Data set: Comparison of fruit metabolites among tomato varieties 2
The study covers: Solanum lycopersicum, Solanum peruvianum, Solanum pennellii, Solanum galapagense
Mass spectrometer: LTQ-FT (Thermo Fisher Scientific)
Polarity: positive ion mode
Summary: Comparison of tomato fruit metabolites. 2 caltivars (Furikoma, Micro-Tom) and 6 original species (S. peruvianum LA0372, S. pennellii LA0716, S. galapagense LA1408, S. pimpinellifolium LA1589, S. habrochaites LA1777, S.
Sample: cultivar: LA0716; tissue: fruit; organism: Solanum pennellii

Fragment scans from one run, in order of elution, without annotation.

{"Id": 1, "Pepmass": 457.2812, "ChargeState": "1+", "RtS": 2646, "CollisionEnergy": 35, "peak_mz": [369.2322, 355.1671, 350.9254, 285.0884, 281.2692, 266.8289, 215.1936, 196.9574, 183.1197, 137.0669, 131.1017], "relInt": [100, 6, 11, 59, 5, 4, 5, 69, 9, 4, 3]}

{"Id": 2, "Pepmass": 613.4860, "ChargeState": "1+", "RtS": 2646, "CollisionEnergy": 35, "peak_mz": [595.5199, 577.4650, 557.5579, 543.4673, 539.4597, 529.4532, 521.4485, 503.4533, 489.3300, 448.1724, 383.3565, 337.1946, 335.3777, 333.3383], "relInt": [100, 10, 10, 10, 33, 9, 46, 22, 8, 19, 6, 12, 9, 6]}

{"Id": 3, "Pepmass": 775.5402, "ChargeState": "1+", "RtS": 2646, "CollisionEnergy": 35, "peak_mz": [757.3196, 739.3641, 721.5868, 701.9659, 697.2997, 663.4085, 645.1134, 644.2142, 633.5711, 615.8337, 613.6166, 564.3050, 405.1976, 385.2625], "relInt": [41, 23, 24, 8, 7, 10, 19, 13, 8, 11, 100, 7, 11, 8]}

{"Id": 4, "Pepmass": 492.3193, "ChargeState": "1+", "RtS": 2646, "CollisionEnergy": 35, "peak_mz": [474.4050, 457.0414, 456.3329, 387.2067, 386.4715, 381.3188, 371.6807, 369.1126, 352.4182, 325.2138, 319.2971, 314.2520, 285.1886, 214.9874], "relInt": [5, 100, 15, 10, 3, 2, 3, 4, 9, 2, 4, 2, 5, 2]}

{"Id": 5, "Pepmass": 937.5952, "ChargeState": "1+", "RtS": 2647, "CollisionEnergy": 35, "peak_mz": [918.7805, 909.4149, 889.2513, 855.1822, 695.3640, 663.1496, 653.0440, 609.2419, 606.6989, 533.1564, 530.5771, 472.4249, 451.4699, 443.0259], "relInt": [42, 58, 65, 37, 59, 50, 100, 51, 52, 58, 40, 39, 47, 46]}

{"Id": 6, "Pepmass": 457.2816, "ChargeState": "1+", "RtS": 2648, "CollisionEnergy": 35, "peak_mz": [439.7339, 383.1750, 369.2557, 355.1837, 350.9495, 317.9397, 316.8624, 285.2148, 281.0090, 266.9837, 215.0318, 197.0865, 183.0895, 131.0752], "relInt": [3, 3, 100, 12, 12, 4, 4, 73, 9, 5, 8, 97, 13, 3]}

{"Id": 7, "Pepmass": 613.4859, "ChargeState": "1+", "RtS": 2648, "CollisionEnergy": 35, "peak_mz": [595.5106, 577.4464, 557.4280, 543.5150, 539.4839, 521.4729, 515.3481, 503.4731, 489.3228, 475.3145, 448.3121, 337.2123, 335.2845, 333.3446], "relInt": [100, 11, 13, 11, 36, 58, 7, 22, 13, 9, 21, 11, 11, 6]}

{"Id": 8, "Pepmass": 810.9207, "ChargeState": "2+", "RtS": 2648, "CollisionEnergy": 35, "peak_mz": [1221.4883, 1165.6157, 1164.4744, 1065.4016, 793.5916, 792.7531, 788.2001, 737.0078, 736.2820, 727.7662, 722.6578, 680.4754, 679.7961, 665.9843], "relInt": [8, 20, 30, 12, 13, 8, 29, 98, 100, 9, 21, 43, 57, 24]}

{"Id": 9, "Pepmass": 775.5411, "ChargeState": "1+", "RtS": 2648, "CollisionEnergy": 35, "peak_mz": [757.2525, 739.4995, 721.6036, 701.6801, 673.1396, 645.6262, 631.3945, 613.4825, 595.2482, 553.9580, 413.2627, 407.3956, 261.1191, 257.1088], "relInt": [76, 12, 11, 22, 11, 15, 5, 100, 9, 12, 7, 7, 11, 9]}

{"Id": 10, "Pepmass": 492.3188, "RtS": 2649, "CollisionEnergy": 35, "peak_mz": [482.9223, 474.5418, 464.3582, 456.9005, 387.1149, 386.3773, 370.8202, 359.3925, 352.7753, 338.3524, 321.1907, 319.3546, 285.0156, 215.1218], "relInt": [5, 3, 3, 100, 26, 4, 2, 3, 3, 3, 3, 5, 8, 6]}

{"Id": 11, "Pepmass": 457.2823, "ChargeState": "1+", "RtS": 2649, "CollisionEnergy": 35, "peak_mz": [369.2384, 355.1881, 350.9564, 285.1507, 281.2076, 266.9795, 263.2917, 215.1417, 196.9607, 183.0804, 155.1326, 131.1094], "relInt": [100, 6, 10, 74, 9, 2, 5, 6, 77, 10, 5, 4]}

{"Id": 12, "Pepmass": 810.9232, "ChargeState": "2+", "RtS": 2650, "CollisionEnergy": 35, "peak_mz": [1221.5618, 1165.4597, 1164.4786, 1065.4591, 793.1284, 788.5246, 787.8199, 736.9559, 736.3314, 727.7453, 722.7384, 681.0406, 680.0453, 666.0783], "relInt": [13, 14, 30, 12, 12, 13, 22, 87, 100, 11, 24, 9, 83, 23]}

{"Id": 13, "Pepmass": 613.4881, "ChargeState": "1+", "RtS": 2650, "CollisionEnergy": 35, "peak_mz": [595.4749, 577.5190, 557.4433, 543.4413, 539.4925, 529.4122, 521.4313, 517.4392, 503.5092, 489.5028, 475.3481, 448.1587, 337.3176, 335.3349], "relInt": [100, 8, 6, 9, 27, 9, 41, 7, 22, 8, 7, 23, 8, 10]}

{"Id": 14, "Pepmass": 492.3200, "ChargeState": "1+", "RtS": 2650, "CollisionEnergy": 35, "peak_mz": [483.1892, 474.1636, 457.0306, 456.1491, 387.1304, 386.3334, 381.4016, 351.8243, 350.8478, 350.2047, 321.7055, 319.3887, 285.0765, 215.0946], "relInt": [3, 8, 100, 13, 27, 5, 4, 26, 44, 18, 3, 4, 10, 8]}

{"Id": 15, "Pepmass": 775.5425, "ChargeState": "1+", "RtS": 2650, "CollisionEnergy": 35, "peak_mz": [757.3087, 753.3218, 739.7968, 739.0168, 701.0146, 663.7703, 645.0262, 613.5838, 607.5031, 606.0623, 573.2569, 552.1641, 551.2519, 432.3544], "relInt": [58, 33, 23, 17, 19, 18, 23, 100, 14, 21, 13, 22, 15, 21]}

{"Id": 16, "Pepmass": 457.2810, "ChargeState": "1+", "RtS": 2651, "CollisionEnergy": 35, "peak_mz": [369.2322, 355.1685, 350.9048, 318.0876, 285.1893, 281.1038, 215.1109, 197.0179, 183.1208, 131.1464], "relInt": [100, 4, 11, 2, 64, 9, 6, 69, 2, 4]}

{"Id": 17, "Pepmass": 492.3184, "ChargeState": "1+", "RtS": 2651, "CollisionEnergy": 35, "peak_mz": [474.4342, 456.8509, 411.2011, 387.2613, 385.7744, 352.3170, 285.1776, 215.1682, 197.0980], "relInt": [5, 100, 3, 8, 3, 3, 5, 7, 2]}

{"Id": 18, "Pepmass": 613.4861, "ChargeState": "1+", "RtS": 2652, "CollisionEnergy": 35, "peak_mz": [595.4580, 577.5817, 557.4892, 543.4123, 539.4695, 521.5235, 503.4844, 489.3643, 448.2031, 337.3915, 335.3519, 333.2580, 259.1479, 241.3037], "relInt": [100, 11, 7, 8, 29, 45, 25, 7, 25, 13, 12, 10, 6, 6]}

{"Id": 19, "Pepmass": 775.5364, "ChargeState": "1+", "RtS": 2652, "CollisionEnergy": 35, "peak_mz": [757.2479, 739.3775, 721.5596, 701.8561, 645.6319, 621.3735, 614.0083, 613.3475, 611.5754, 595.6761, 548.0037, 488.9560, 349.3039, 225.9294], "relInt": [72, 28, 22, 50, 22, 16, 15, 100, 21, 20, 45, 45, 26, 15]}

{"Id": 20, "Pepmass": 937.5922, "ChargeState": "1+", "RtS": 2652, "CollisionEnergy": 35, "peak_mz": [919.9399, 918.9054, 848.3185, 841.2756, 840.5370, 813.0300, 775.5251, 766.8334, 723.4206, 697.4971, 613.3466, 551.2612, 417.1114, 311.1438], "relInt": [25, 93, 44, 39, 42, 100, 85, 65, 53, 27, 55, 42, 25, 76]}

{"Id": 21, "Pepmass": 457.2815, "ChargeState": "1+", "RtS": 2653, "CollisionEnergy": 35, "peak_mz": [369.1772, 351.0136, 285.1383, 281.1296, 266.8612, 215.0344, 196.9828, 155.0676], "relInt": [100, 10, 56, 7, 4, 8, 75, 6]}

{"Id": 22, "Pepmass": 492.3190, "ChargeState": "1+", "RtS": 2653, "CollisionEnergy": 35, "peak_mz": [475.3801, 474.2704, 456.8976, 438.3951, 387.2740, 381.3291, 352.9759, 352.3285, 343.7022, 321.3208, 320.2797, 285.2583, 270.7709, 196.1411], "relInt": [4, 14, 100, 4, 4, 9, 4, 5, 4, 6, 4, 10, 4, 7]}

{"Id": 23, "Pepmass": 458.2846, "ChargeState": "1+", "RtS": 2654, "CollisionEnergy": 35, "peak_mz": [427.1552, 370.1318, 369.2267, 352.0422, 351.0503, 286.2220, 285.1551, 282.0218, 281.0981, 216.2099, 215.2062, 198.0942, 196.9963, 156.2051], "relInt": [5, 100, 31, 14, 5, 65, 46, 9, 6, 7, 6, 45, 55, 4]}

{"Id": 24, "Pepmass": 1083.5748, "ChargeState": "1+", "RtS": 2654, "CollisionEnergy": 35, "peak_mz": [1065.0319, 1056.6240, 1055.3982, 998.5048, 785.1534, 749.3580, 712.5872, 709.3254, 647.4286, 628.6412, 498.3840, 496.5952, 485.4064, 372.2913], "relInt": [46, 31, 100, 27, 58, 26, 25, 27, 41, 24, 35, 33, 27, 24]}

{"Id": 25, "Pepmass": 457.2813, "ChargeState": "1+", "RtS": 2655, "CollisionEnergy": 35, "peak_mz": [369.2006, 351.0608, 350.4229, 285.1226, 280.7299, 266.8361, 215.1440, 197.0084, 155.0892, 131.1367], "relInt": [100, 9, 3, 61, 4, 3, 6, 78, 6, 3]}

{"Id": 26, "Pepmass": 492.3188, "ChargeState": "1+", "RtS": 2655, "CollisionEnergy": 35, "peak_mz": [456.8962, 387.0243, 368.6610, 352.2782, 285.0911], "relInt": [100, 3, 3, 2, 5]}

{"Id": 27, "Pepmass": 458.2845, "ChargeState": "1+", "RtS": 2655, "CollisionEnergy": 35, "peak_mz": [370.2337, 369.3940, 351.9700, 350.7938, 286.2174, 285.1134, 282.1956, 281.1620, 216.1283, 215.1062, 198.0905, 197.0281, 156.1906, 155.1310], "relInt": [100, 36, 15, 6, 48, 33, 9, 7, 3, 6, 37, 57, 3, 5]}

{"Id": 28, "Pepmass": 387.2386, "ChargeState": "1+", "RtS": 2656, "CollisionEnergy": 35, "peak_mz": [369.2285, 299.1428, 281.0180, 215.0952, 197.0800, 155.1556, 127.0589], "relInt": [74, 100, 3, 55, 7, 7, 15]}

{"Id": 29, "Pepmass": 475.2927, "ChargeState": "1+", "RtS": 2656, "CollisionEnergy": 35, "peak_mz": [459.8779, 457.7733, 447.5233, 443.1333, 439.3351, 415.4696, 413.2431, 387.3043, 313.0590, 289.3239, 281.2267, 223.2514, 222.0616, 195.0277], "relInt": [48, 42, 26, 28, 27, 26, 37, 59, 39, 37, 16, 40, 45, 100]}

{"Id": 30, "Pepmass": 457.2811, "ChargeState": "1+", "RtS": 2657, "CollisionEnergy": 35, "peak_mz": [369.1960, 350.7736, 285.1211, 281.2676, 215.1028, 197.0488, 155.0786, 131.1035], "relInt": [100, 13, 60, 4, 7, 74, 6, 3]}

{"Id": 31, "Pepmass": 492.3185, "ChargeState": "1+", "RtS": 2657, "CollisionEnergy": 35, "peak_mz": [474.4859, 457.0716, 456.3356, 432.1420, 363.0727, 351.9243, 350.8182, 320.8489, 285.0508], "relInt": [2, 100, 26, 2, 3, 7, 25, 3, 6]}

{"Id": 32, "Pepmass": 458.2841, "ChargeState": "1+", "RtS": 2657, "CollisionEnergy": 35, "peak_mz": [370.2836, 369.3607, 352.1225, 286.1332, 285.1915, 282.2955, 281.3161, 216.0210, 215.0442, 198.0639, 196.9885, 156.1208, 155.1451, 131.0208], "relInt": [100, 32, 6, 39, 46, 4, 6, 3, 5, 40, 59, 3, 7, 2]}

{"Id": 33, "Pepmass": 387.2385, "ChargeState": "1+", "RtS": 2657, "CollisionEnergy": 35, "peak_mz": [369.2153, 299.1516, 280.9303, 215.1089, 197.0862, 155.1870, 127.1244], "relInt": [83, 100, 4, 53, 7, 8, 13]}

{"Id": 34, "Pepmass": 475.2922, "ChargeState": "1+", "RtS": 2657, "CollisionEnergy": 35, "peak_mz": [466.9649, 457.4594, 446.1137, 439.4552, 403.2947, 379.2366, 377.3511, 337.2374, 313.3190, 307.8994, 305.0600, 251.1022, 195.0209, 167.0304], "relInt": [15, 100, 10, 13, 15, 10, 11, 24, 27, 14, 11, 10, 26, 21]}

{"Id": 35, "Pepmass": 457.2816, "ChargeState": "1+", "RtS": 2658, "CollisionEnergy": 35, "peak_mz": [369.1766, 350.8706, 285.2055, 280.9633, 215.0029, 197.1082, 155.1933, 131.1043], "relInt": [100, 10, 66, 10, 8, 81, 11, 3]}

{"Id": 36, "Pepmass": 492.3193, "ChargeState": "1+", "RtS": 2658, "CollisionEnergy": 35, "peak_mz": [474.2885, 457.0657, 456.3581, 443.4392, 381.1477, 369.3125, 352.3083, 285.0459], "relInt": [5, 100, 22, 3, 2, 3, 3, 6]}

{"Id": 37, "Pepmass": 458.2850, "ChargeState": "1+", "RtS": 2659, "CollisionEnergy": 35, "peak_mz": [370.2029, 369.1835, 351.7343, 286.1294, 285.1128, 282.1568, 281.3325, 216.1703, 215.2091, 197.9759, 197.0056, 156.1337, 155.1370, 131.1243], "relInt": [100, 30, 8, 44, 34, 9, 5, 4, 4, 33, 58, 3, 5, 3]}

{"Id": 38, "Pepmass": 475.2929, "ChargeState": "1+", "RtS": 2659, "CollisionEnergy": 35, "peak_mz": [466.8122, 459.3277, 457.4062, 431.3913, 429.4683, 425.4857, 411.3092, 402.7999, 351.0449, 251.1905, 233.0887, 225.1880, 199.1134, 195.0366], "relInt": [20, 9, 53, 6, 26, 20, 15, 23, 7, 11, 8, 6, 12, 100]}

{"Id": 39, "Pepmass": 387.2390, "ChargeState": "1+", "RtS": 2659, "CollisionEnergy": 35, "peak_mz": [369.1895, 299.1366, 281.0491, 215.1039, 197.0054, 155.1131, 127.1363], "relInt": [75, 100, 5, 49, 7, 10, 12]}

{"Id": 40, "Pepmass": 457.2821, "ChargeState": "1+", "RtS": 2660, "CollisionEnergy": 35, "peak_mz": [369.2007, 350.9243, 285.0928, 281.0852, 266.9430, 215.1669, 197.0567, 155.1579, 131.0756], "relInt": [100, 13, 60, 8, 2, 6, 72, 7, 2]}

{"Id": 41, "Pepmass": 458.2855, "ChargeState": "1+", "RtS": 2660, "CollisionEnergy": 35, "peak_mz": [370.1788, 369.3766, 317.0491, 286.1561, 285.0458, 282.1851, 281.3145, 267.9790, 267.2238, 216.2517, 215.2332, 198.1360, 196.9796, 155.1478], "relInt": [100, 43, 2, 47, 48, 10, 5, 5, 2, 3, 7, 45, 52, 6]}

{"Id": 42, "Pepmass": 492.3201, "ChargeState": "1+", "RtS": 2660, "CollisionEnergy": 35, "peak_mz": [474.3836, 457.0836, 456.4784, 313.2456, 285.0101], "relInt": [4, 100, 41, 4, 7]}

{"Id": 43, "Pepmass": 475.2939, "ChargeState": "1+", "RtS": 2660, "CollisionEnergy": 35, "peak_mz": [457.2146, 447.3913, 439.4644, 429.2858, 415.4793, 401.9395, 401.0574, 389.1233, 387.2531, 369.0253, 279.3439, 222.2130, 195.1247, 184.2003], "relInt": [83, 60, 100, 51, 24, 58, 79, 25, 18, 20, 23, 55, 79, 17]}

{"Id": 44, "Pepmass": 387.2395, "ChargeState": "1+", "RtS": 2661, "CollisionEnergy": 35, "peak_mz": [369.2467, 299.0621, 281.2625, 215.1985, 197.0234, 127.1574], "relInt": [65, 100, 5, 42, 6, 9]}

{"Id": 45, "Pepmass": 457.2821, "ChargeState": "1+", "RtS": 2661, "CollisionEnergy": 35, "peak_mz": [369.1410, 350.9108, 285.0998, 281.1150, 267.0705, 215.0638, 197.0745, 155.0450], "relInt": [100, 13, 68, 7, 3, 5, 68, 7]}

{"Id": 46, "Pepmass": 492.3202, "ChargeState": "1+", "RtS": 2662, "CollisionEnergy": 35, "peak_mz": [474.1337, 456.8363, 369.1583, 313.2082, 285.0201], "relInt": [3, 100, 4, 6, 5]}

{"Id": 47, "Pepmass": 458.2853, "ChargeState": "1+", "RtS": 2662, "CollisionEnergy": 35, "peak_mz": [427.1618, 370.2441, 369.1725, 351.8051, 350.7477, 286.1790, 285.1772, 282.1287, 281.0846, 216.1277, 215.2675, 197.9953, 197.0011], "relInt": [2, 100, 19, 14, 2, 45, 33, 7, 2, 5, 3, 33, 44]}

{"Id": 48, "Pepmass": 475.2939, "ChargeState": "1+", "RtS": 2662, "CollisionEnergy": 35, "peak_mz": [467.4490, 466.4812, 458.4869, 457.2560, 424.3620, 413.4952, 383.3306, 363.3385, 334.1953, 275.1414, 263.2385, 231.1083, 223.2609, 195.1219], "relInt": [31, 100, 44, 67, 23, 21, 30, 23, 13, 18, 39, 33, 22, 41]}

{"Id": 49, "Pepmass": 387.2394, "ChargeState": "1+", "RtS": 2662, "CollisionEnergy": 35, "peak_mz": [369.1617, 299.2350, 281.0645, 215.1757, 196.9958, 155.0564, 127.0903], "relInt": [88, 100, 3, 59, 11, 9, 12]}

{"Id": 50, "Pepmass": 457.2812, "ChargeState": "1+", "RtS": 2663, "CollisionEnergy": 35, "peak_mz": [369.1404, 350.8895, 285.1454, 281.0853, 267.0385, 215.1129, 197.0480, 155.1313, 131.0608], "relInt": [100, 12, 58, 8, 3, 8, 69, 8, 2]}

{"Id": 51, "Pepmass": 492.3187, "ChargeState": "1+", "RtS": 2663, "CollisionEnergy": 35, "peak_mz": [457.1470, 456.2969, 381.3265, 370.7917, 369.7245, 368.7349, 352.2887, 340.2602, 339.2209, 321.1865, 319.2429, 315.0649, 313.2499, 211.9738], "relInt": [100, 70, 79, 30, 39, 33, 89, 32, 40, 46, 73, 36, 51, 58]}

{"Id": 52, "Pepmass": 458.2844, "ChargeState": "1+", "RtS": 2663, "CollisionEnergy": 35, "peak_mz": [427.2829, 370.1024, 369.1666, 352.0008, 286.1626, 285.0722, 282.1842, 281.0782, 266.8600, 215.0933, 197.9804, 196.9228, 155.1083], "relInt": [3, 100, 27, 10, 40, 35, 9, 4, 2, 4, 30, 49, 6]}

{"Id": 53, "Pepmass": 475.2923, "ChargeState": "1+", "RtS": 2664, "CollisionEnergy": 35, "peak_mz": [467.4000, 466.5193, 458.2445, 457.4460, 456.7064, 447.1836, 429.2621, 415.3060, 401.4404, 292.9562, 280.2739, 229.0730, 216.2475, 195.0801], "relInt": [59, 34, 46, 31, 46, 41, 46, 79, 32, 32, 31, 58, 30, 100]}

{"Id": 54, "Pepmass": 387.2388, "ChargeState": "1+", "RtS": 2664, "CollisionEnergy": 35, "peak_mz": [369.2789, 299.1874, 281.1799, 215.1772, 197.0466, 155.1214, 127.1312], "relInt": [74, 100, 3, 51, 7, 8, 12]}

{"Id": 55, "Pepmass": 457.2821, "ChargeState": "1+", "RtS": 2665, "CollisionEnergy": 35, "peak_mz": [369.1371, 351.0526, 285.1451, 281.0414, 266.8669, 215.0544, 197.0585, 155.1591, 131.0237], "relInt": [100, 7, 61, 6, 2, 5, 61, 5, 3]}

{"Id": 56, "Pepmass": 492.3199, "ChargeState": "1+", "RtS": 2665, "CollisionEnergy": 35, "peak_mz": [474.1649, 456.9011, 418.4759, 386.9727, 381.1537, 361.4014, 352.9484, 352.3165, 319.2647, 313.2616, 285.0831, 219.0567, 211.0904, 171.0254], "relInt": [5, 100, 3, 6, 8, 3, 5, 10, 3, 21, 8, 3, 2, 4]}

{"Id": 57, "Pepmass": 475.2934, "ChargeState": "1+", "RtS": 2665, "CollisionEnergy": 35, "peak_mz": [466.7680, 459.2665, 458.2099, 457.3351, 431.3990, 415.4538, 399.6570, 336.2738, 333.9319, 275.2525, 271.2413, 258.8937, 221.7734, 195.2360], "relInt": [21, 22, 81, 100, 25, 35, 30, 22, 22, 21, 40, 19, 20, 23]}

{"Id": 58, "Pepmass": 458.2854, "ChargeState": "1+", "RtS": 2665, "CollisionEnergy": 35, "peak_mz": [448.9884, 441.3951, 440.1658, 427.0867, 377.0716, 370.2859, 351.9102, 321.7961, 315.1035, 309.9061, 286.2162, 285.1613, 198.0300, 196.9603], "relInt": [4, 4, 5, 6, 17, 100, 10, 3, 8, 4, 56, 40, 33, 54]}

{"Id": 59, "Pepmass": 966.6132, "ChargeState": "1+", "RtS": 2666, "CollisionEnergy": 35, "peak_mz": [954.4005, 862.6306, 814.3818, 805.0801, 804.4162, 784.2396, 750.4639, 686.2509, 685.2928, 684.3297, 683.3670, 673.3139, 522.2197, 420.7111], "relInt": [9, 8, 8, 8, 16, 8, 10, 74, 89, 100, 78, 9, 10, 12]}

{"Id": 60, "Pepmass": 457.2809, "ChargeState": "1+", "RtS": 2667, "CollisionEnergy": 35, "peak_mz": [369.1954, 355.2065, 351.1144, 299.3052, 285.1855, 281.1838, 266.9563, 215.0843, 197.0022, 155.0952, 131.1199], "relInt": [100, 4, 8, 2, 60, 8, 4, 6, 79, 7, 4]}

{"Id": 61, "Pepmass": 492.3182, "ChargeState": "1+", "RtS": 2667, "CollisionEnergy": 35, "peak_mz": [474.7137, 473.8451, 456.9551, 455.9723, 410.7302, 387.1439, 381.2611, 369.0960, 352.3239, 315.6587, 313.2343, 298.9650, 285.0757, 261.1116], "relInt": [6, 3, 100, 7, 4, 20, 2, 2, 4, 2, 13, 2, 6, 2]}

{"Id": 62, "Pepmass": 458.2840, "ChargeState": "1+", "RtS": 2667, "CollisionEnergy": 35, "peak_mz": [448.7865, 440.3405, 427.2566, 376.7944, 370.1359, 369.3091, 336.3872, 316.7753, 286.1603, 285.2180, 256.1901, 197.9724, 196.9785, 156.1791], "relInt": [7, 8, 9, 8, 100, 40, 6, 8, 51, 22, 5, 22, 53, 6]}

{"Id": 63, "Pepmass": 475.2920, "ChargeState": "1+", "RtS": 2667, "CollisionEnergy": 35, "peak_mz": [467.0803, 465.9345, 459.4883, 458.2525, 457.2788, 447.2690, 433.3447, 415.4649, 334.3051, 333.2783, 275.1761, 223.1252, 222.0888, 195.2341], "relInt": [84, 45, 37, 38, 64, 26, 27, 100, 38, 36, 27, 48, 42, 37]}

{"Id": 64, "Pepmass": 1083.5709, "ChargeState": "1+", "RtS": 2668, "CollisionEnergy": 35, "peak_mz": [1056.5310, 1055.6106, 1013.4714, 1012.4658, 837.8303, 830.4481, 784.4275, 745.4645, 664.5695, 647.2841, 634.0171, 632.4901, 629.4160, 485.3705], "relInt": [25, 38, 100, 27, 69, 54, 23, 22, 14, 39, 36, 29, 81, 34]}

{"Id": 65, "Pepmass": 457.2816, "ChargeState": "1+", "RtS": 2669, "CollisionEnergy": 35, "peak_mz": [438.7159, 369.2269, 355.1840, 350.7531, 299.1235, 285.1436, 280.7415, 266.8859, 215.0149, 197.0363, 183.1711, 155.1769, 131.1765], "relInt": [3, 100, 11, 12, 6, 64, 5, 5, 5, 70, 3, 5, 3]}

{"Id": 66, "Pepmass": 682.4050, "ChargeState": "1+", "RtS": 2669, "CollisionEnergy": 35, "peak_mz": [663.7231, 584.5148, 520.2900, 519.6122, 486.2120, 484.8615, 484.0079, 483.1036, 468.4052, 467.4494, 397.2918, 384.3740, 383.2692, 285.1156], "relInt": [2, 3, 4, 2, 2, 100, 10, 2, 13, 21, 4, 3, 5, 81]}

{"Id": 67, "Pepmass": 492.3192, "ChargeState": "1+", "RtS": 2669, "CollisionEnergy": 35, "peak_mz": [474.8811, 457.1360, 456.5227, 411.0568, 386.9611, 381.2936, 373.0866, 369.2531, 352.3907, 321.1161, 313.2274, 299.0567, 285.0804, 215.2175], "relInt": [6, 100, 40, 5, 74, 4, 8, 7, 7, 4, 16, 20, 7, 7]}

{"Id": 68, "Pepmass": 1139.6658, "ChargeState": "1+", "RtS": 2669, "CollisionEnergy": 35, "peak_mz": [1121.5958, 1082.4890, 1081.5193, 1053.4946, 1010.5029], "relInt": [38, 4, 100, 3, 4]}

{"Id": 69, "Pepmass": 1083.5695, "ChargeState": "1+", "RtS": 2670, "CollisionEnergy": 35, "peak_mz": [1065.6771, 1055.6152, 1012.3401, 1011.0824, 972.4659, 881.6348, 874.4019, 849.5006, 810.8160, 785.2236, 670.2727, 647.5371, 599.2135, 565.2032], "relInt": [63, 27, 48, 23, 21, 44, 29, 15, 15, 29, 12, 100, 85, 29]}

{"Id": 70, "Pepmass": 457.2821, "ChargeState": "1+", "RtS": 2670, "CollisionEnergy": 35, "peak_mz": [383.1621, 369.1424, 355.1829, 350.8743, 336.8188, 299.1788, 285.1020, 281.1168, 266.9159, 214.9876, 196.9543, 183.0279, 155.1733, 131.0988], "relInt": [3, 100, 21, 10, 6, 12, 65, 9, 5, 6, 76, 12, 6, 3]}

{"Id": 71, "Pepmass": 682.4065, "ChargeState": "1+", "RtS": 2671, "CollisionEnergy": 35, "peak_mz": [663.7086, 519.8717, 486.1384, 484.9978, 484.3123, 483.3848, 468.4623, 467.3984, 445.2383, 397.2928, 393.3061, 384.4075, 383.2820, 285.1256], "relInt": [4, 9, 8, 100, 38, 3, 21, 52, 4, 5, 4, 4, 10, 86]}

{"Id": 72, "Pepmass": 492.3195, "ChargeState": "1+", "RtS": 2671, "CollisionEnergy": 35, "peak_mz": [457.0819, 456.4266, 438.9798, 387.1610, 381.2862, 372.8845, 368.9442, 355.2534, 352.3553, 319.2067, 313.2417, 299.2241, 285.0372, 215.1000], "relInt": [78, 38, 5, 100, 7, 6, 11, 6, 12, 4, 11, 34, 5, 9]}

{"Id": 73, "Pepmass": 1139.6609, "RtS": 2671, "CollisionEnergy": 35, "peak_mz": [1121.5923, 1111.5541, 1082.6064, 1081.5281, 1053.6045, 1010.5441], "relInt": [38, 3, 3, 100, 4, 5]}

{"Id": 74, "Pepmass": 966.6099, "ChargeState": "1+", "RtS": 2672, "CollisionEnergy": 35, "peak_mz": [880.3718, 878.4971, 852.5214, 804.4601, 750.7962, 697.4855, 687.5952, 686.4037, 685.4102, 684.3755, 683.3121, 637.5296, 592.4257, 501.2336], "relInt": [12, 15, 18, 12, 10, 9, 8, 78, 26, 100, 67, 9, 8, 8]}

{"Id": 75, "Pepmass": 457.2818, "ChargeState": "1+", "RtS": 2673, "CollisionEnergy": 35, "peak_mz": [439.2818, 383.3408, 369.1469, 355.2064, 350.9458, 336.7180, 299.1325, 285.1414, 280.8305, 266.8184, 215.0793, 201.1856, 196.9709, 183.1124], "relInt": [3, 5, 99, 32, 14, 9, 27, 69, 8, 5, 7, 3, 100, 7]}

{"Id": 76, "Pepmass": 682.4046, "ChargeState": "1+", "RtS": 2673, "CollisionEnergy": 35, "peak_mz": [520.1608, 507.1977, 486.1707, 484.9052, 483.9855, 468.4778, 467.3735, 401.0710, 397.0629, 394.2397, 393.3141, 384.3921, 383.3170, 285.1954], "relInt": [5, 3, 12, 100, 9, 39, 74, 3, 4, 3, 4, 5, 17, 72]}

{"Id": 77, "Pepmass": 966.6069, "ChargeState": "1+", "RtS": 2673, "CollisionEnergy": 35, "peak_mz": [880.7471, 853.5942, 852.4911, 804.4903, 786.5225, 750.2171, 687.5550, 686.5147, 685.5750, 684.4637, 683.4496, 627.5443, 522.2717, 521.3069], "relInt": [12, 48, 11, 19, 13, 10, 13, 85, 64, 100, 85, 9, 12, 19]}

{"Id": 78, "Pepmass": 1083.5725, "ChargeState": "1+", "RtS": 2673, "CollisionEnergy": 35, "peak_mz": [1055.4811, 1013.5806, 1012.6157, 907.3699, 881.7229, 874.4657, 873.4092, 804.1605, 647.5043, 644.8083, 632.2249, 629.5718, 623.0942, 518.3636], "relInt": [22, 27, 72, 55, 59, 28, 35, 19, 17, 21, 100, 22, 31, 36]}

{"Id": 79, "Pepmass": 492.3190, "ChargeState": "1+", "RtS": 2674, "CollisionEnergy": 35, "peak_mz": [474.3128, 456.8993, 456.1909, 411.0179, 387.0906, 386.3486, 373.0901, 369.1009, 355.1445, 352.4307, 320.3349, 299.2545, 285.1220, 215.1777], "relInt": [3, 69, 7, 3, 100, 7, 16, 7, 4, 4, 4, 45, 4, 7]}

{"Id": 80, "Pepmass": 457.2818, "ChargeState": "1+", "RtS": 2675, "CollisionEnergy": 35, "peak_mz": [369.2641, 355.1802, 350.8019, 336.8300, 299.0934, 285.2029, 281.0776, 266.9273, 215.0343, 211.1449, 197.0248, 183.0107, 155.1236, 131.1439], "relInt": [100, 31, 11, 7, 21, 54, 8, 10, 7, 3, 77, 8, 4, 4]}

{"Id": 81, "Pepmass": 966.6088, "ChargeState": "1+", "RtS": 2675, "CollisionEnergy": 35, "peak_mz": [950.0916, 949.0650, 943.9828, 853.8880, 852.7230, 804.7170, 740.3489, 686.4363, 685.3668, 684.4306, 683.3027, 523.5039, 522.3901, 521.3786], "relInt": [16, 9, 7, 22, 13, 31, 7, 66, 37, 100, 88, 8, 7, 15]}

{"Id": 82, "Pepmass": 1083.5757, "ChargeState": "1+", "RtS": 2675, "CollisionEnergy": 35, "peak_mz": [1055.6431, 1013.5322, 970.7223, 874.8809, 873.8049, 804.2378, 785.6708, 712.7549, 664.2306, 599.4918, 496.2375, 485.4452, 388.9133, 352.3159], "relInt": [100, 60, 20, 29, 80, 27, 25, 18, 23, 62, 46, 81, 22, 25]}

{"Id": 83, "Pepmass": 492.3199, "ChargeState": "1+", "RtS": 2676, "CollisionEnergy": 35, "peak_mz": [474.1685, 456.8717, 456.0596, 410.9030, 386.9217, 381.1468, 373.1779, 369.2783, 355.1208, 299.0658, 285.1610, 281.0939, 215.2071], "relInt": [3, 73, 8, 2, 100, 3, 9, 10, 5, 64, 4, 2, 8]}

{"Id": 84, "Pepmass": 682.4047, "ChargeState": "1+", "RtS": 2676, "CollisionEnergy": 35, "peak_mz": [663.8337, 519.9897, 486.0133, 485.0326, 484.4265, 468.5333, 467.4464, 445.3068, 400.8237, 397.1740, 393.4077, 384.4150, 383.4274, 285.1912], "relInt": [4, 12, 18, 69, 30, 51, 100, 4, 6, 4, 4, 11, 23, 53]}

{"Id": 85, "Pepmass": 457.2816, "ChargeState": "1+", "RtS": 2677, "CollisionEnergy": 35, "peak_mz": [376.8922, 369.1791, 355.1315, 350.9088, 336.8669, 299.1682, 285.1490, 281.1817, 267.1395, 215.1303, 211.0199, 196.9683, 183.0502, 155.1573], "relInt": [2, 100, 32, 11, 11, 34, 51, 10, 5, 4, 4, 95, 4, 4]}

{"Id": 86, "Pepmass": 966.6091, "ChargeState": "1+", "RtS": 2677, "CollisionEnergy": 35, "peak_mz": [880.7585, 880.0646, 862.6352, 852.5842, 804.7231, 686.4745, 685.4171, 684.4937, 683.4756, 672.5753, 593.6470, 592.5544, 511.7202, 404.9982], "relInt": [9, 7, 7, 10, 16, 56, 45, 100, 66, 8, 6, 7, 8, 11]}

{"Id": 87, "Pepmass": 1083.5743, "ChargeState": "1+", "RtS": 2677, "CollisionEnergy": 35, "peak_mz": [1066.1364, 1055.5532, 1027.6022, 1012.7295, 979.8750, 874.4640, 873.2234, 867.1550, 823.9803, 805.4561, 804.1495, 737.5061, 731.2162, 485.3427], "relInt": [17, 100, 13, 67, 14, 22, 34, 15, 25, 32, 13, 12, 20, 58]}

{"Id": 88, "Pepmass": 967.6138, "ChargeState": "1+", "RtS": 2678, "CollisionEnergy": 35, "peak_mz": [948.5782, 922.7436, 853.5217, 845.2086, 823.2568, 819.3282, 805.6020, 689.2031, 687.5574, 686.5679, 685.3984, 684.3313, 675.4811, 525.4744], "relInt": [19, 23, 31, 35, 23, 20, 24, 30, 54, 81, 100, 89, 28, 21]}

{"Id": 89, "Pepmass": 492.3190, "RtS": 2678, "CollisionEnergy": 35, "peak_mz": [456.9323, 456.1087, 410.7828, 386.9880, 373.0533, 369.2576, 355.2498, 321.8742, 319.1533, 299.1983, 285.1598, 215.2051], "relInt": [93, 9, 3, 39, 11, 4, 4, 2, 2, 100, 2, 3]}

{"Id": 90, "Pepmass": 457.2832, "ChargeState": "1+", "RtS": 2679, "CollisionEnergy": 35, "peak_mz": [376.8108, 369.1457, 355.1458, 351.0254, 336.8691, 299.1777, 285.1209, 280.8795, 267.0089, 215.1620, 196.9359, 155.0665, 137.0574, 131.1242], "relInt": [3, 100, 42, 10, 10, 35, 55, 7, 6, 8, 99, 5, 3, 3]}

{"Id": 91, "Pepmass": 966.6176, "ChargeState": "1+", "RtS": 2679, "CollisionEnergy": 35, "peak_mz": [881.4893, 880.4257, 862.6401, 853.7209, 852.6820, 804.4119, 750.4131, 686.4731, 685.3148, 684.2911, 683.5733, 523.8932, 522.2661, 404.9436], "relInt": [13, 15, 10, 10, 16, 20, 11, 100, 46, 93, 31, 25, 16, 11]}
